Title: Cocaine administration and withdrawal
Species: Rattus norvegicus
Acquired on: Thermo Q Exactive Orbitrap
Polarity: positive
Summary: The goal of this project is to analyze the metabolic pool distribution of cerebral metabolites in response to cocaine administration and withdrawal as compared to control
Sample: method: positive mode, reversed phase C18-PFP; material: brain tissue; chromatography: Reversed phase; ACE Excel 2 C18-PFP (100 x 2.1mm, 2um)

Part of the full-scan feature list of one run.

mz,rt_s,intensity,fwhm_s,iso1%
304.1,322,9.8e4,2,32
312.3,322,5.7e4,2,-
317.3,322,3.8e4,2,-
356.3,322,3.8e4,2,-
315.3,322,2.9e4,9,-
620.4,322,2.8e4,2,-
198.2,322,9.0e4,8,-
405.4,322,7.2e4,2,-
532.5,322,5.3e4,3,-
400.3,322,4.8e4,3,-
668.5,322,3.9e4,2,-
537.4,322,3.9e4,5,-
576.3,322,3.7e4,3,-
542.3,323,8.3e4,2,-
635.6,323,3.1e4,4,-
522.2,323,1.2e5,2,-
535.3,323,1.1e5,3,-
254.1,323,1.0e5,2,28
494.1,323,8.8e4,2,42
497.2,323,7.7e4,2,-
501.3,323,6.8e4,2,-
464.3,323,6.4e4,2,-
500.2,323,5.4e4,2,-
564.2,323,5.3e4,2,-
550.1,323,4.8e4,2,-
439.5,323,4.1e4,2,-
517.4,323,3.9e4,2,-
549.1,323,3.6e4,3,-
557.4,323,2.7e4,4,-
515.1,323,2.6e4,2,-
245.2,323,1.1e5,2,-
471.3,323,9.1e4,3,-
228.5,323,6.3e4,2,-
469.9,323,5.0e4,5,-
460.0,323,4.1e4,2,-
518.4,323,3.7e4,3,-
476.4,323,2.8e4,7,-
613.7,324,3.0e4,4,-
665.7,325,4.8e4,2,-
512.1,325,3.1e4,2,-
368.2,325,6.4e4,2,-
494.4,326,1.0e5,2,-
167.1,326,7.3e4,5,-
474.2,326,5.2e4,2,36
444.1,326,4.7e4,3,-
316.1,326,4.0e4,5,-
302.2,326,3.8e4,4,-
300.2,326,3.5e4,5,-
269.3,326,3.2e4,3,-
872.3,326,3.1e4,2,-
304.1,326,3.1e4,3,-
516.4,326,3.0e4,2,-
287.4,326,2.9e4,6,-
186.2,326,1.2e5,5,-
714.2,326,7.9e4,2,48
640.4,326,5.7e4,3,-
641.8,326,5.2e4,7,-
301.1,326,4.2e4,4,-
323.3,326,3.7e4,5,-
638.3,326,3.5e4,6,-
536.0,326,3.5e4,3,-
473.4,326,2.9e4,4,-
587.2,326,2.8e4,5,-
391.2,326,2.7e4,10,-
642.4,326,5.2e4,4,-
641.4,326,4.4e4,4,-
268.6,326,4.0e4,6,-
766.4,326,3.7e4,2,-
719.5,326,3.5e4,3,71
674.4,326,3.0e4,3,-
727.5,326,2.7e4,2,-
634.4,327,8.4e4,2,54
636.3,327,8.0e4,5,-
114.2,327,6.7e4,5,-
591.4,327,5.8e4,3,53
678.4,327,5.0e4,2,-
498.4,327,5.0e4,2,-
679.5,327,4.6e4,2,52
683.5,327,4.3e4,3,60
722.4,327,4.1e4,3,-
545.6,327,3.9e4,4,-
515.6,327,3.8e4,2,-
234.1,327,3.4e4,4,-
689.4,327,3.2e4,6,-
723.5,327,3.2e4,4,-
630.5,327,3.1e4,4,-
393.2,327,2.9e4,3,-
274.8,327,2.8e4,6,-
480.6,327,2.8e4,3,-
502.4,327,1.1e5,2,-
546.4,327,9.2e4,3,56
590.4,327,8.2e4,3,-
200.9,327,7.2e4,5,-
458.6,327,6.8e4,5,-
503.4,327,6.5e4,4,-
544.4,327,5.6e4,2,37
415.4,327,5.5e4,1,-
551.5,327,5.3e4,2,-
414.2,327,5.2e4,3,-
454.3,327,5.2e4,7,-
